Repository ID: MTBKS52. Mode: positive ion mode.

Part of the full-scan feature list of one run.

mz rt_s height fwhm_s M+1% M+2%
141.962 680 5.1e1 7 - -
338.289 680 4.1e1 3 - -
186.984 680 3.7e1 3 - -
539.289 680 3.0e1 4 - -
533.216 681 1.4e1 5 - -
546.365 681 6.1e1 3 - -
500.286 681 6.1e1 4 - -
392.182 681 2.3e1 3 - -
1052.631 681 2.2e1 7 - -
100.012 682 9.1e0 8 - -
982.547 682 5.7e1 7 - -
354.281 682 5.5e1 5 - -
112.522 683 2.2e1 4 - -
526.279 683 1.8e1 3 - -
114.074 683 9.1e0 4 - -
287.631 683 2.9e1 9 - -
461.272 683 1.7e1 7 - -
1026.542 684 2.0e1 8 - -
584.249 684 1.0e1 4 - -
288.627 684 2.8e1 4 - -
598.296 684 1.2e1 5 - -
158.967 685 7.9e1 24 - -
111.981 685 1.5e1 3 - -
1048.573 685 1.1e1 6 - -
617.246 686 2.5e1 6 - -
597.311 686 1.5e1 6 - -
558.171 686 4.7e1 3 - -
473.177 687 1.5e1 5 - -
632.200 687 7.1e1 4 - -
1046.551 687 1.6e1 5 - -
141.008 687 1.2e1 7 - -
117.958 687 1.2e1 6 - -
633.220 688 7.5e1 5 - -
635.208 688 1.0e2 6 32 -
1052.634 688 5.4e1 4 - -
500.276 688 4.4e1 8 - -
992.708 688 1.6e1 5 - -
546.365 689 1.0e2 5 - -
497.313 689 8.9e1 9 - -
601.268 689 7.2e1 8 - -
